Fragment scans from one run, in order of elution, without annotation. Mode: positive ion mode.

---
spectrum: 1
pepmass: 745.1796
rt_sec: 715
mz_array: [745.1794,743.4990,743.2576,738.5047,737.5001,726.5012,726.1671,725.8339,725.4992,679.4576,621.4147,612.4116,583.3889,563.3762,554.8738,554.3723,525.8580,525.3500,505.3361,497.3365,496.8354,496.3311,467.8098,467.3094,447.2896,438.7925,438.2905,409.7724,409.2688,389.2548,380.2479,273.1898,186.1273,175.1373,157.1071,117.0953]
intensity_array: [1000,31,26,33,69,93,148,277,186,41,40,29,28,42,33,42,30,54,46,24,52,66,59,77,56,39,84,27,72,40,48,25,46,57,33,50]

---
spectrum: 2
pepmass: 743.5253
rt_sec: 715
mz_array: [741.5125,741.1752,740.8442,740.7484,740.5067,740.2377,740.1735,737.5009,726.1684,725.8322,725.4974,679.4620,621.4184,612.4129,563.3736,554.8829,554.3725,525.8526,525.3553,505.3364,496.8356,496.3275,467.8110,467.3110,447.2949,438.7874,438.2909,409.2706,389.2529,380.2489,351.2269,233.1773,175.1365,117.0959,99.0856,87.0492]
intensity_array: [144,326,493,135,1000,114,607,237,347,688,512,285,182,107,160,104,124,132,172,146,157,251,165,269,194,127,288,194,194,173,139,104,155,164,105,110]

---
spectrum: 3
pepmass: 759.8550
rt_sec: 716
mz_array: [759.8563,737.5038,723.4872,679.4642,665.4473,621.4172,607.3987,576.3902,563.3770,549.3601,547.3657,525.3541,518.8458,518.3423,505.3321,496.3314,491.3193,489.8257,489.3226,467.8127,467.3110,460.3013,447.2954,438.2909,433.2815,431.2827,409.2684,402.2604,389.2504,380.2469,375.2383,373.2415,186.1281,175.1370,117.0948,115.0797]
intensity_array: [1000,28,24,25,25,21,19,24,23,20,31,23,20,37,27,42,21,24,47,24,39,45,31,39,30,38,31,31,21,33,20,19,20,20,29,19]

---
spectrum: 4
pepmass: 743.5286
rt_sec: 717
mz_array: [741.1868,740.8430,740.5068,740.2455,740.1738,739.9955,738.5110,737.5009,726.1656,725.8359,725.4955,679.4575,621.4210,612.4133,563.3748,554.3749,525.8522,525.3517,505.3359,496.8314,496.3306,467.8143,467.3104,447.2942,438.7901,438.2898,409.2704,389.2527,380.7492,380.2484,313.2024,186.1277,175.1372,157.1263,157.1081,117.0959]
intensity_array: [295,525,1000,390,602,275,258,537,265,553,513,476,404,231,387,347,343,495,450,228,523,286,646,443,316,832,627,403,209,341,228,237,408,230,274,411]

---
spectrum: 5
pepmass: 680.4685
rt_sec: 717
mz_array: [678.4190,678.2077,677.9454,677.7055,677.4121,677.2100,676.9562,666.2062,659.9565,637.4138,628.4189,606.4008,599.3900,584.3854,579.3702,577.3699,569.3800,555.3643,554.3728,540.3566,511.3319,482.3111,468.3032,454.2872,446.2844,410.2626,373.2387,117.0966,87.0490]
intensity_array: [549,329,331,169,1000,321,176,196,217,281,161,206,168,201,193,184,187,203,203,247,166,220,193,180,204,171,200,307,207]

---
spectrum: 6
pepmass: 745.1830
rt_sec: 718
mz_array: [745.1835,738.5056,737.5042,726.1736,725.8351,725.4996,679.4641,621.4205,583.3976,563.3787,554.8759,554.3735,525.8573,525.3548,505.3374,496.8351,496.3342,467.8149,467.3125,447.2954,438.7936,438.2930,409.7702,409.2699,389.2552,380.7517,380.2502,371.2446,351.2282,331.2136,313.2038,233.1797,186.1297,175.1379,157.1079,117.0961]
intensity_array: [1000,26,54,33,57,49,56,46,31,45,29,42,34,59,44,46,80,40,71,53,51,88,30,70,49,23,61,22,24,20,26,27,35,33,25,35]

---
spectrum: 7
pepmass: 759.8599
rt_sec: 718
mz_array: [759.8589,737.5042,723.4874,679.4619,665.4453,621.4207,576.8906,576.3885,563.3809,554.3771,547.3661,525.3541,518.8506,518.3464,505.3372,496.8366,496.3338,491.3214,489.8265,489.3267,467.8139,467.3142,460.3056,447.2948,438.2908,433.2800,431.7841,431.2845,409.2696,402.2633,380.2491,375.2375,186.1290,175.1386,117.0964,99.0858]
intensity_array: [1000,29,28,34,27,22,18,22,26,25,28,27,20,35,23,18,39,22,18,34,18,46,41,31,40,24,26,44,32,27,18,20,20,21,32,23]

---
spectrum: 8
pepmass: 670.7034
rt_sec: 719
mz_array: [670.7038,668.1287,667.7004,667.4552,667.2015,642.4344,637.4114,591.8963,584.8822,584.3851,569.3751,555.3646,548.3611,540.3632,533.3497,526.3392,519.3396,511.3387,505.3337,482.3172,453.3018,446.7966,446.2853,432.2729,431.2762,417.2659,410.2649,395.2555,226.9570,157.1256,117.0961,87.0499]
intensity_array: [1000,29,43,81,88,29,28,27,32,37,26,32,37,31,29,28,28,38,26,27,32,27,31,38,26,28,26,40,30,28,39,28]

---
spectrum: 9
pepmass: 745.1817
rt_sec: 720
mz_array: [745.1826,738.5058,737.5030,725.8423,725.4978,679.4597,621.4186,612.4161,583.3972,563.3773,554.8769,554.3711,525.8554,525.3526,505.3362,496.8322,496.3332,467.8134,467.3116,447.2951,438.7929,438.2911,409.7698,409.2704,389.2536,380.7514,380.2500,371.2443,313.2019,233.1766,215.1489,186.1288,175.1371,157.1087,117.0956,99.0852]
intensity_array: [1000,23,55,21,20,53,43,24,31,36,24,39,33,55,48,41,64,44,85,59,36,77,26,72,47,21,50,22,23,23,20,24,32,23,38,19]

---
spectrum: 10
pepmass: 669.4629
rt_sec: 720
mz_array: [667.6946,667.4503,667.2037,666.9509,666.7114,666.4580,666.2094,665.9556,584.9016,577.8788,562.3766,555.3638,540.3628,534.3441,533.3489,525.3623,511.3438,504.3280,497.3289,496.3329,490.3186,475.8175,475.3104,461.2956,453.2999,449.2734,446.2973,417.2645,395.2520,226.9561,158.9685,117.0977]
intensity_array: [116,458,297,401,500,1000,884,478,130,114,149,116,120,120,113,112,147,129,182,124,145,126,179,140,172,112,114,120,166,453,185,203]

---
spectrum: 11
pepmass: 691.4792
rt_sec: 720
mz_array: [689.4530,679.4513,671.4569,671.2089,670.9561,670.4502,641.4389,621.4113,607.3864,583.3940,576.3900,548.3632,525.3492,518.8495,518.3497,496.3337,491.3141,467.3087,447.2854,424.2730,409.2705,380.7553,380.2484,371.2435,226.9548,216.9272,158.9679,117.0955,115.0786]
intensity_array: [784,349,414,1000,857,378,339,385,354,422,358,330,349,322,476,443,326,517,366,341,385,343,324,434,382,436,387,686,330]

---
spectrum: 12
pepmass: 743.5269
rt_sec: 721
mz_array: [740.5013,740.2422,738.5060,737.5017,679.4617,621.4199,612.4125,583.8956,583.3948,564.3818,563.3767,554.8738,554.3708,525.8519,525.3519,505.3367,496.8323,496.3317,467.8123,467.3094,447.2953,438.7910,438.2898,409.7697,409.2689,389.2536,380.7497,380.2468,371.2432,351.2275,313.2006,233.1785,186.1287,175.1367,157.1263,117.0954]
intensity_array: [530,409,287,779,705,677,346,296,396,242,575,372,528,495,755,666,451,846,523,1000,834,462,952,359,781,641,266,579,239,346,268,281,275,423,260,650]

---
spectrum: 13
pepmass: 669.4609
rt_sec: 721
mz_array: [667.4499,667.1945,667.1152,666.9551,666.7072,666.4543,666.2074,665.9630,613.4102,584.3909,555.3610,548.3558,540.8586,519.3414,518.3503,504.3277,490.3163,489.3235,482.3111,475.8107,463.2885,461.2883,453.2960,446.2949,432.2687,424.2718,417.2634,226.9555,175.1377,158.9690,157.1265,133.0905,117.0959,87.0501]
intensity_array: [320,310,148,408,486,925,1000,471,125,146,164,177,145,161,125,133,142,123,139,124,142,126,120,150,124,146,177,380,119,154,138,150,196,176]

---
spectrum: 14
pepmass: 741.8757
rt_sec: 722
mz_array: [740.2427,739.9937,738.5037,737.4999,680.4633,679.4588,621.4189,612.4153,583.3926,563.3749,554.8742,554.3718,525.8533,525.3516,505.3355,496.8318,496.3303,467.8129,467.3095,447.2928,438.7913,438.2899,409.7715,409.2689,389.2528,380.7514,380.2474,371.2431,351.2293,313.2015,233.1778,186.1276,175.1371,157.1250,157.1075,117.0963]
intensity_array: [368,264,327,685,242,615,598,274,331,494,293,449,360,729,625,429,987,443,1000,762,427,872,358,769,504,199,657,286,254,255,270,344,393,215,249,391]

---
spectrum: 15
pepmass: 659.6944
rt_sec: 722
mz_array: [659.6934,656.9412,656.6926,656.4400,656.1893,620.4138,591.3897,583.3974,569.3815,554.3806,540.3545,533.3479,526.3334,525.8546,525.3497,511.3339,505.3229,504.3345,497.3204,496.3315,482.3153,475.3100,453.2906,446.2870,438.2830,421.2708,417.2637,395.2524,388.2450,380.2458,226.9571,158.9678,133.0899]
intensity_array: [1000,39,66,152,122,33,37,29,33,31,38,52,29,38,31,56,31,44,30,44,52,37,59,45,50,31,72,39,61,32,39,40,34]

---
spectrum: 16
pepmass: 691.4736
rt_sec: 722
mz_array: [691.4667,689.4464,679.4557,671.4565,671.2038,670.9526,670.6934,607.3912,583.3901,554.8735,554.3787,525.3601,518.3464,497.3300,496.8411,496.3295,489.3242,468.3021,467.3091,447.2951,438.2908,431.2810,380.2448,226.9553,175.1382,133.0913,117.0963]
intensity_array: [679,657,337,604,645,1000,355,368,410,284,414,425,408,366,332,451,348,311,673,375,375,293,361,527,551,400,489]

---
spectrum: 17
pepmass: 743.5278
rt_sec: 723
mz_array: [740.4996,740.2467,738.5050,737.5010,680.4620,679.4615,621.4189,612.4211,583.3961,563.3751,554.8794,554.3747,525.8541,525.3519,505.3359,496.8336,496.3323,467.8131,467.3115,447.2934,438.7932,438.2902,409.7711,409.2681,389.2526,380.2483,371.2432,351.2275,313.2019,233.1783,215.1491,186.1279,175.1372,157.1259,157.1106,117.0964]
intensity_array: [437,306,333,833,366,829,791,274,352,646,312,550,504,676,723,547,813,543,921,735,388,1000,359,918,707,543,293,347,264,366,250,433,482,317,267,592]

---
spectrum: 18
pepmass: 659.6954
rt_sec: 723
mz_array: [659.6949,656.6971,656.4404,656.1901,651.4301,627.4138,598.3978,591.3828,569.3817,565.3585,563.3731,554.3729,533.8467,533.3476,511.3361,505.3346,504.3265,497.3236,496.3319,490.3130,482.3144,475.3082,467.3048,460.3100,453.8046,453.2953,447.2935,446.2821,431.2824,424.2722,417.2703,402.2651,395.2530,226.9550,175.1362,117.0948]
intensity_array: [1000,36,97,52,30,29,34,43,48,30,34,31,32,30,39,33,32,32,41,29,42,35,33,30,29,47,33,45,31,30,30,35,41,57,35,61]

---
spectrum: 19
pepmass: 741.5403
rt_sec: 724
mz_array: [738.5061,737.4999,680.4667,679.4583,621.4176,612.4125,583.8953,583.3932,563.3763,554.8758,554.3718,525.8541,525.3524,505.3344,496.8330,496.3322,467.8126,467.3108,447.2937,438.7905,438.2900,409.7713,409.2681,389.2531,380.2478,371.2416,351.2270,331.2114,313.1989,233.1777,215.1490,186.1282,175.1372,157.1261,157.1080,117.0961]
intensity_array: [289,725,210,659,557,208,226,439,472,260,582,281,683,633,397,792,452,865,625,430,1000,350,856,583,493,288,288,211,279,229,209,331,368,265,223,478]

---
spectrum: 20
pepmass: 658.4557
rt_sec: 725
mz_array: [656.6911,656.4404,656.1860,655.9357,642.4356,622.4320,562.3676,555.3632,540.8610,525.3508,518.3486,511.3447,497.3197,496.3334,489.3276,482.3228,468.3057,467.3122,453.2962,447.2924,446.2880,439.2788,438.2926,424.2725,417.2667,405.2444,402.2669,388.2520,381.2368,361.2171,226.9540,216.9253,177.1155,175.1381,117.0955,99.0866]
intensity_array: [341,1000,747,520,456,326,306,375,383,379,328,379,488,445,321,477,449,628,711,319,640,332,341,434,544,364,486,328,405,362,404,340,373,358,580,373]

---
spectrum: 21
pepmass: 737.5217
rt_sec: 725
mz_array: [735.4539,680.4614,679.4611,621.4206,583.3949,564.3837,563.3777,554.8768,554.3774,525.3541,505.3356,496.8312,496.3330,467.8130,467.3116,447.2947,438.7926,438.2895,409.7710,409.2684,389.2539,380.2481,371.2446,351.2269,331.2117,233.1790,215.1511,186.1289,175.1371,157.1261,157.1095,117.0960,115.0800,108.0910,99.0860,87.0494]
intensity_array: [228,266,754,771,233,255,756,224,370,778,922,269,796,321,949,938,291,1000,318,519,547,607,247,232,337,549,310,455,723,404,361,996,316,243,415,260]

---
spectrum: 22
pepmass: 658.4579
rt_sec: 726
mz_array: [656.4378,656.1914,655.9420,655.4307,613.4067,584.3857,576.3868,554.3657,547.3636,540.3531,526.3409,518.3471,511.3417,504.3277,496.8382,496.3354,489.3244,482.3222,475.8124,467.3121,453.2937,447.2938,439.2793,431.2838,424.2787,417.2710,395.2515,380.2419,216.9242,175.1362,158.9710,157.1285,115.0796,99.0853]
intensity_array: [935,1000,745,477,523,607,621,672,555,488,480,750,650,615,471,558,523,474,507,469,536,674,628,471,645,634,696,545,580,734,691,483,496,591]

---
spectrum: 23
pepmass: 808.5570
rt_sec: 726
mz_array: [808.5567,796.5455,795.5471,760.1985,759.8594,759.5222,753.5071,737.5087,679.4646,621.4186,591.8953,591.3856,563.3782,562.8729,562.3742,533.3527,525.3489,518.3368,505.3344,504.3327,475.3130,467.8133,467.3118,447.2966,446.2915,438.2917,409.2665,405.2499,388.7492,388.2441,313.2016,186.1284,175.1368,157.1260,117.0955,99.0862]
intensity_array: [1000,32,46,29,60,51,33,44,32,35,33,30,29,30,50,44,41,30,34,42,53,34,31,41,61,40,38,32,30,30,33,38,75,35,52,42]

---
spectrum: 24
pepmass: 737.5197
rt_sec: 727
mz_array: [735.4535,718.4877,679.4630,622.4239,621.4177,612.4153,583.3948,563.3774,554.8749,554.3749,525.8572,525.3558,506.3411,505.3354,496.8343,496.3305,467.8161,467.3093,447.2961,438.7906,438.2908,409.2688,389.2517,380.2489,351.2295,331.2124,313.2008,244.1684,233.1788,186.1275,175.1366,157.1264,157.1100,117.0960,115.0805,99.0858]
intensity_array: [245,268,786,230,749,277,303,807,241,495,229,740,276,892,298,786,278,677,1000,308,705,665,714,383,240,256,327,226,580,568,749,540,234,965,388,376]

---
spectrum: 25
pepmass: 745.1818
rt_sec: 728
mz_array: [745.1815,738.5062,737.5033,680.4680,679.4609,621.4200,612.4138,583.3946,563.3779,554.8768,554.3741,525.8541,525.3532,505.3352,496.8336,496.3314,467.8141,467.3111,447.2951,438.7925,438.2900,409.7716,409.2697,389.2537,380.7513,380.2489,371.2441,351.2276,313.2024,233.1789,186.1282,175.1372,157.1260,157.1087,117.0959,99.0857]
intensity_array: [1000,29,69,27,66,57,27,38,53,33,54,42,68,63,45,87,46,99,78,40,95,37,81,48,22,55,26,24,27,22,30,33,23,21,46,23]

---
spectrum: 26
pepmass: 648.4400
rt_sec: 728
mz_array: [648.4391,646.9316,646.4310,645.4271,645.1908,644.9327,637.4092,576.3867,569.3849,562.3647,548.8705,540.3547,533.3517,511.3424,505.3546,504.3369,496.3312,489.3242,482.8172,475.3117,453.2895,447.2954,446.2921,431.2784,424.2757,402.2601,380.7486,380.2549,263.1917,226.9599,117.0955]
intensity_array: [1000,77,100,119,101,159,43,43,37,44,40,48,42,99,37,49,48,40,37,48,47,41,56,59,46,46,40,39,37,37,93]

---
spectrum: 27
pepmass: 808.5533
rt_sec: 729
mz_array: [808.5564,795.5473,759.8583,753.4933,737.5023,695.4555,679.4605,637.4141,621.4199,591.3874,563.3767,562.3707,554.3715,533.3432,525.8522,505.3359,504.3311,496.3289,475.8114,475.3094,467.3121,463.2908,447.2959,446.2890,438.2894,417.2652,409.2703,395.2550,389.2555,388.2480,233.1777,186.1291,175.1367,117.0961,115.0795,99.0859]
intensity_array: [1000,31,26,29,32,23,33,25,25,35,29,36,27,48,24,33,41,46,25,61,48,26,35,36,48,39,45,27,29,36,37,26,41,62,28,34]

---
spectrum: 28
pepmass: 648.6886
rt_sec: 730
mz_array: [648.6902,646.9376,646.4348,645.6907,645.4341,645.1869,607.4059,606.9133,605.3992,583.3970,562.8727,519.3409,518.3489,511.3435,490.8075,490.3113,467.3151,460.3132,447.2975,438.2902,431.2880,410.2613,409.2682,405.2509,388.2568,380.7497,374.2336,361.2205,216.9263,175.1355,117.0958]
intensity_array: [1000,30,69,33,44,66,39,29,29,33,43,34,48,43,33,33,40,33,49,65,33,28,29,28,33,29,28,29,32,30,78]

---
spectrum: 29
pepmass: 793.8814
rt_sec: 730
mz_array: [793.8806,767.5106,745.5151,745.1796,744.8453,737.4990,709.4736,679.4577,621.4169,598.3994,569.3809,563.3749,540.3615,525.3513,511.3375,505.3333,496.3340,482.3168,477.3054,467.3136,453.2947,447.2962,438.2887,424.7771,424.2750,419.2621,395.2533,389.2547,366.2364,233.1785,186.1275,175.1365,157.1264,117.0961,115.0800,99.0851]
intensity_array: [1000,40,83,89,80,39,40,39,34,34,40,28,40,37,51,34,34,52,35,60,48,35,52,30,48,30,44,33,31,43,31,39,30,43,31,28]

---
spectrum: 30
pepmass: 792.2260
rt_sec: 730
mz_array: [767.5108,745.8550,745.5107,745.1778,744.8421,737.5001,709.4683,679.4593,651.4283,598.3974,569.3804,540.3552,511.8416,511.3345,505.3400,496.8350,496.3296,482.8172,482.3182,477.3070,467.3119,453.7949,453.2984,447.2909,438.2894,424.2740,419.2682,409.2717,395.2562,389.2548,233.1784,175.1354,157.1256,117.0959,115.0807,99.0846]
intensity_array: [471,444,785,1000,771,581,437,537,441,553,467,614,405,646,561,399,646,399,488,499,399,490,433,525,553,728,447,525,483,655,487,706,569,946,473,411]

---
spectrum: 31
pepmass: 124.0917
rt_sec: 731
mz_array: [124.0913,122.1013,120.0833,107.0667,83.0659,62.9354]
intensity_array: [1000,122,51,72,132,53]

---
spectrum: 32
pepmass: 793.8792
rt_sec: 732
mz_array: [793.8792,767.5110,745.8501,745.5166,745.1805,744.8454,737.5017,679.4605,627.4211,621.4180,569.3762,554.3726,540.3608,525.8542,525.3524,511.8355,511.3335,496.3319,489.3300,482.3152,477.3086,467.3113,453.7993,453.2936,447.2939,438.2872,424.2720,419.2633,409.2701,395.2530,380.2474,351.2261,186.1285,175.1372,117.0959,99.0849]
intensity_array: [1000,24,35,49,63,66,34,29,24,27,28,29,45,27,34,28,36,39,23,42,22,32,23,43,26,42,33,22,47,32,32,22,31,40,42,35]

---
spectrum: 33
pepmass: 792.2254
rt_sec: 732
mz_array: [767.5126,745.8516,745.5137,745.1825,744.8477,737.4985,709.4709,679.4596,627.4130,621.4187,569.3834,554.3726,540.3511,525.3531,511.3373,505.3367,496.3306,482.3130,467.3109,453.2951,447.2923,438.2888,424.2743,409.2678,395.2565,389.2509,380.2484,366.2351,361.2213,233.1789,186.1257,175.1356,157.1251,117.0959,115.0799,99.0845]
intensity_array: [381,437,680,1000,798,338,247,261,238,223,226,313,241,288,265,271,468,357,382,404,305,434,496,378,289,221,334,331,236,439,275,404,486,675,243,228]

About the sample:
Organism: Mus musculus
Mass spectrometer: impact
Treatment: uninfected control
Latitude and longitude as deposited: 32.84 N, 117.26 W
Extract: 50% methanol
Material: feces
Method: LC-MS C18 positive ESI, maXis Impact
Health: healthy
Time: day 49 post-infection
Infection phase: post
